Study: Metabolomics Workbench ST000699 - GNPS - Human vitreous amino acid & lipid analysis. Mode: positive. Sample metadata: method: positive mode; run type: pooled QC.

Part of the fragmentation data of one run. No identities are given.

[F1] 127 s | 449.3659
(449.3623,100);(431.3538,38);(413.3405,75);(403.3521,27);(389.3257,4);(389.1949,34);(337.0212,14);(333.2710,4);(59.0648,6);(57.0709,6)

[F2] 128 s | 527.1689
(527.1715,100);(510.2158,6);(510.1882,59);(509.1794,4);(471.1148,14);(457.1550,2);(454.1273,18);(454.1016,5);(453.1040,3);(398.0598,6);(397.0735,3);(397.0522,3);(328.2018,3);(327.2004,10);(321.0225,3);(271.2196,3);(224.0554,8);(223.0506,3);(186.0772,2);(184.0770,9);(177.1146,3);(142.0751,2)

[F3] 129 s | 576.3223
(576.3209,100);(531.2748,10);(411.1784,1);(397.1961,3);(263.1272,2);(133.0641,1);(119.0859,5);(88.1135,27)

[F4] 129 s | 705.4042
(645.3171,100);(645.2188,25);(585.2609,6);(555.2628,12);(547.3428,12);(542.2244,23);(541.2465,17);(469.2156,22);(217.1045,54);(184.0778,5);(175.1270,30);(174.1223,13);(173.0758,10);(59.0626,15)

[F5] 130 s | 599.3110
(599.3068,95);(582.2297,6);(531.2710,100);(470.2245,9);(411.1852,10);(397.2012,7);(307.1206,5);(263.1291,10);(219.1738,4);(133.0629,5);(119.0841,25);(69.0462,12)

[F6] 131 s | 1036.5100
(1036.5038,27);(548.2977,42);(531.2720,100);(411.1785,3);(397.1989,7);(119.0854,4)

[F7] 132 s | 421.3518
(404.1484,5);(395.2590,10);(386.2575,5);(379.2227,100);(377.2235,20);(361.2467,10);(361.2276,74);(361.2148,28);(338.2440,5);(335.1855,5);(321.1399,14);(314.0009,9);(301.2276,13);(297.2372,17);(279.2161,46);(275.0107,17);(253.1861,4);(239.1417,37);(133.0976,9);(133.0896,12);(89.0569,7)

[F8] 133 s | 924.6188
(924.6131,11);(531.2728,7);(394.3504,100);(377.3254,65);(195.1221,33)

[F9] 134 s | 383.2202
(323.1744,15);(301.2087,100);(211.0495,16);(201.1375,24);(195.0463,8);(159.0134,4);(147.1202,7);(147.0809,7);(119.0847,61);(91.0585,13);(83.0532,8);(55.0564,4)

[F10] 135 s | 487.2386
(487.2343,100);(443.3244,1);(427.2142,2);(341.3034,11);(341.2934,3);(281.0707,17);(235.1086,27);(217.0956,16);(151.0502,4);(146.9850,3)

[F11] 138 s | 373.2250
(355.2184,17);(338.2736,11);(338.2645,6);(315.1587,8);(313.2058,34);(295.1947,100);(289.9596,18);(271.9362,22);(264.2379,13);(246.2299,12);(172.9824,9);(162.1317,6);(67.0534,4)

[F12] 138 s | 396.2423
(355.2127,16);(313.2051,36);(295.1933,100)

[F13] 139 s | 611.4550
(594.4804,7);(576.4720,8);(569.4433,4);(558.4617,6);(551.4346,20);(524.3710,100);(506.3564,7);(313.2029,10);(295.1913,23);(184.0719,10)

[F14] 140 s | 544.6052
(514.8115,4);(507.3640,5);(506.3591,5);(383.3152,69);(355.2840,100);(327.2518,9);(155.1420,6);(127.1105,4);(104.1068,4)

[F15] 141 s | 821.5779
(821.5844,100);(737.4534,7);(546.3655,17);(546.3471,39);(525.3995,8);(525.3768,4);(524.3630,6);(487.2709,29);(126.0899,6);(104.1063,10)

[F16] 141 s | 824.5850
(824.5782,100);(720.3003,7);(568.3355,10);(546.3525,73);(524.3741,5);(487.2798,14);(465.2367,13);(104.1084,3)

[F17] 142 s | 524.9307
(522.6923,3);(506.3611,40);(341.3057,6);(184.0738,100);(125.0000,8);(104.1084,21);(86.0978,5)

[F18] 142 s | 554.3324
(554.3312,100);(546.3754,34);(546.3517,12);(546.3402,24);(537.4229,12);(537.3983,16);(537.1876,76);(503.2571,17);(496.3696,11);(487.2761,27);(453.1780,35);(433.1416,25);(377.0967,79);(371.1035,26);(341.0237,13);(327.2417,9);(321.0337,39);(281.0454,9);(262.0890,8);(203.0072,16);(146.9830,8);(104.1095,32)

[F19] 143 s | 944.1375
(944.1390,100);(884.3220,16);(884.2988,2);(840.5532,2);(816.0163,38);(786.4824,4);(781.2507,2);(781.2251,6);(699.1976,2);(562.3304,5);(547.3563,2);(546.3895,4);(546.3524,64);(524.3682,7);(487.2837,8);(104.1080,13)

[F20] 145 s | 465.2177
(361.2038,11);(331.1497,100);(281.1094,14);(251.1390,7);(237.1651,19);(236.1570,3);(236.1205,5);(235.1495,97);(225.0720,8);(223.1470,29);(220.1538,3);(220.1220,56);(207.1190,4);(197.0701,7);(145.1012,7);(119.0871,3)

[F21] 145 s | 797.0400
(797.0377,34);(547.3499,4);(546.3531,100);(524.3720,80);(506.3500,6);(487.2819,33);(184.0722,5);(104.1089,3)

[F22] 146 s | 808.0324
(808.0364,32);(547.3609,5);(546.3516,100);(524.3820,6);(487.2793,28);(104.1066,4)

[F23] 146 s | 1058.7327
(1058.7224,100);(1055.3142,2);(1047.7963,3);(1047.7430,22);(1047.6976,3);(1027.6224,2);(997.5644,2);(886.5317,2);(797.0544,2);(562.3473,1);(550.3831,3);(548.3643,4);(547.3543,1);(546.3455,21);(527.3812,2);(526.3925,4);(526.3714,6);(525.3943,3);(525.3702,9);(524.4044,1);(524.3680,18);(482.3293,2)

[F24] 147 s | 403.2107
(403.2131,100);(362.2563,2);(343.2006,10);(339.2207,8);(325.0581,1);(321.2093,25)

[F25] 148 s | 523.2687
(523.2726,100);(505.4194,8);(492.8118,3);(481.2292,11);(463.2293,31);(459.2088,4);(421.2266,11);(403.2127,92);(321.2078,4);(235.1466,3);(184.0711,6);(59.0626,19)

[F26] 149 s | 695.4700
(695.4612,73);(653.4699,3);(635.4806,15);(635.4439,66);(635.4017,11);(635.3762,6);(635.2529,3);(634.4504,6);(633.4701,5);(633.4357,6);(617.4182,5);(605.1917,5);(580.5809,4);(580.5367,100);(579.5325,10);(554.3625,4);(554.3357,22);(413.2676,13);(413.2512,4);(355.2106,6);(321.2043,6);(262.0877,4)

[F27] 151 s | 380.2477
(380.2462,24);(363.3084,3);(346.0174,5);(339.2223,19);(339.1797,27);(337.1614,5);(321.2104,100);(256.9666,3);(222.1467,12);(195.1204,7);(193.1424,13);(185.0118,7);(170.9963,9)

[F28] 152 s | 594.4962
(577.4796,43);(576.4637,5);(559.4697,100);(541.4620,17);(523.4517,10);(463.3735,4);(435.1621,4);(312.2524,3);(279.2310,7)

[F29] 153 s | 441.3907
(399.2403,3);(381.2336,22);(339.2209,22);(322.2126,4);(321.2107,100)

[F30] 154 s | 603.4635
(603.4655,86);(567.4104,3);(543.3629,5);(543.3283,3);(543.1835,3);(521.3799,6);(483.1995,7);(437.2000,5);(339.2206,22);(323.2817,7);(321.2110,100);(59.0645,5)

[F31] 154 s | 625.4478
(625.4490,100);(617.4749,5);(565.2090,3);(565.1922,2);(521.1747,2);(503.1474,7);(59.0621,10)

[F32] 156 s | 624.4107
(624.4119,100);(607.4796,37);(607.3265,5);(589.4572,20);(589.4366,12);(564.3967,5);(564.1989,5);(564.1771,2);(562.1625,9);(465.1848,2);(463.3815,2);(259.0245,10);(184.0744,3);(161.1347,4);(59.0643,34)

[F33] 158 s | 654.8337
(638.3104,22);(637.3033,100);(582.2468,8);(581.2417,78);(525.1801,24);(469.1178,5);(393.0860,8);(337.0235,9)

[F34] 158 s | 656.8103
(656.8107,8);(654.3307,4);(639.3099,100);(637.3035,39);(583.2486,40);(582.2454,11);(581.2404,17);(527.1861,10);(526.1804,4);(525.1785,4)

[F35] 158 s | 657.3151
(654.3344,3);(640.3136,100);(639.3096,8);(638.3055,24);(637.3036,34);(584.2510,33);(583.2457,14);(582.2458,9);(581.2397,14);(528.1849,5);(527.1833,4);(525.1760,3)

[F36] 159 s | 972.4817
(972.4824,20);(654.3311,32);(637.3039,100);(581.2414,15)

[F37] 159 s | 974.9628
(974.9605,58);(659.2869,62);(656.3406,3);(654.3293,18);(640.3194,4);(639.3116,9);(638.3073,12);(637.3044,100);(581.2441,12)

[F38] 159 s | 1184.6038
(1184.5986,41);(637.3039,4);(548.2985,12);(531.2735,100);(397.1990,5)

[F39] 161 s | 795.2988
(795.2960,8);(753.2793,26);(735.2725,100);(654.3322,10);(637.3049,23);(581.2441,4)

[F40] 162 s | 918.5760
(918.5772,74);(637.3059,100);(581.2426,24);(282.2788,3)

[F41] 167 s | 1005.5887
(1005.6008,25);(945.5084,16);(724.4109,19);(675.2502,5);(581.2438,8);(553.2378,4);(525.1780,3);(474.3484,3);(369.2982,100)

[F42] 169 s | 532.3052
(473.3000,3);(412.1841,14);(411.1799,6);(398.2055,17);(397.2013,7);(308.1217,5);(307.1182,6);(264.1310,11);(263.1276,13);(236.1515,4);(235.1484,4);(134.0678,7);(133.0651,17);(120.0891,37);(119.0860,100)

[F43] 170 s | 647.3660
(647.3577,98);(630.3933,16);(587.4037,16);(587.2104,10);(532.2855,20);(417.0845,9);(245.0024,10);(117.1482,7);(117.1019,100);(116.1071,15);(58.0676,10)

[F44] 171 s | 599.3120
(599.3104,87);(582.4672,5);(539.2903,3);(531.2755,100);(493.1161,3);(411.1757,4);(397.1954,7);(307.1170,5);(263.1280,8);(235.1570,4);(133.0646,3);(119.0861,18);(69.0469,19)

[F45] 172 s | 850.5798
(850.5864,5);(569.2281,15);(548.2990,10);(531.2730,100);(411.1826,4);(397.2028,6);(320.3149,8);(303.2912,4);(263.1283,3);(119.0865,7)

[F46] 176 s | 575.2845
(557.4465,9);(539.4348,10);(531.2741,8);(521.4411,5);(515.3357,9);(515.2172,4);(447.3484,8);(433.1830,4);(433.1539,100);(377.0934,22);(335.1918,4);(335.1770,9);(321.0284,12);(279.1143,7);(271.2062,5);(223.0511,4);(143.1462,6)

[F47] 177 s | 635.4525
(635.4568,100);(619.4703,2);(618.1908,5);(577.3952,1);(575.3392,1);(553.2553,19);(538.4556,1);(531.2764,1);(373.2263,6);(355.2129,11);(353.2039,4);(218.7935,1);(59.0624,2)

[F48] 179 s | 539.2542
(539.2540,100);(522.4335,4);(504.4205,2);(483.1977,14);(479.2102,3);(477.2449,2);(436.8962,1);(435.0250,1);(417.2220,1);(374.9814,1);(312.9184,1);(253.1266,5);(231.0835,3);(231.0728,2);(175.0246,2);(175.0161,9);(159.0809,31);(147.0831,1);(141.0688,1);(131.0878,6);(131.0485,1);(107.0503,4)

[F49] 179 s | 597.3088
(597.3092,100);(595.3986,2);(579.4808,1);(579.3075,1);(562.5029,2);(561.4884,7);(537.3077,2);(537.2825,9);(537.2541,1);(473.1362,1);(455.1369,16);(432.9610,1);(403.2073,1);(372.9420,1);(219.1724,1);(59.0633,11)

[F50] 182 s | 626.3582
(626.3532,100);(609.4708,16);(598.3359,2);(591.4941,3);(591.4512,2);(591.4290,15);(573.4537,10);(567.2552,5);(566.3689,7);(566.2913,7);(555.4498,8);(537.3060,3);(465.3796,1);(463.3754,1);(457.1456,6);(433.3581,13);(327.2441,9);(241.0983,4);(137.1284,1);(133.0871,2);(88.1151,20)

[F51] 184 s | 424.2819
(424.2823,100);(422.2501,2);(407.3470,19);(383.2485,2);(323.2274,18);(310.1477,2);(266.1619,3);(266.1466,12);(257.0182,1);(239.1406,11);(237.1496,30);(223.1037,1);(149.0231,5);(133.0936,4);(96.9936,5);(89.0583,3)

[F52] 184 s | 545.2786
(545.2797,35);(435.1710,100);(384.3218,3);(383.3162,6);(379.1034,11);(356.3074,3);(229.0017,44);(183.0429,14);(165.0319,6)

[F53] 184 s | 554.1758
(554.1750,17);(537.1506,10);(420.1803,5);(371.1009,100);(355.0692,71);(297.0802,5);(285.0117,4);(281.0524,14);(267.0005,17);(248.9852,4);(223.0643,24);(207.0333,5);(73.0483,3)

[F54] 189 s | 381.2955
(381.2972,100);(364.3365,5);(363.3310,1);(323.2238,3);(298.9540,2);(278.9710,1);(274.9861,1);(260.9580,10);(233.0015,2);(218.9815,1);(214.9744,2);(195.1201,2);(172.9501,8);(149.0254,2)

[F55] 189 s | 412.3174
(412.3186,36);(395.3463,4);(395.3246,4);(395.2953,13);(395.2803,4);(352.3132,27);(330.2425,5);(275.2584,100);(213.2221,4);(107.0720,17);(89.0603,8);(85.1047,4)

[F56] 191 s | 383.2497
(383.2536,42);(341.2359,29);(323.2255,100)

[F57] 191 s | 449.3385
(407.2759,3);(389.2626,34);(385.2834,4);(367.2813,100);(315.2285,9);(307.2427,4);(104.9923,14);(59.0619,15)

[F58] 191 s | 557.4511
(557.4535,100);(540.4515,7);(539.4502,18);(374.0939,21);(358.0826,8);(358.0572,5);(207.0294,8);(147.1166,7);(59.0625,34)

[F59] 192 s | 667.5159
(667.5167,100);(625.5060,4);(607.4968,36);(401.2637,1);(383.2461,6);(382.2620,2);(359.2458,1);(341.2363,16);(327.2199,5);(323.2251,40);(309.2090,14)

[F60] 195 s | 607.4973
(607.4987,75);(341.2356,30);(323.2257,100)

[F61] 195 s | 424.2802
(424.2829,20);(401.2573,3);(383.2625,7);(383.2459,10);(341.2367,41);(323.2271,100);(237.1498,8)

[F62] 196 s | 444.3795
(444.3783,99);(384.3052,4);(384.2514,16);(342.2446,14);(341.2346,4);(328.2253,4);(325.2375,4);(324.2314,46);(323.2275,22);(310.2139,13);(309.2120,5);(59.0634,100)

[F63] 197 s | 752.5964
(752.6027,17);(408.3098,100);(391.2849,5);(362.3025,12);(294.1694,3);(266.1741,13);(250.1781,29);(222.1832,3);(221.1751,38);(220.1678,5)
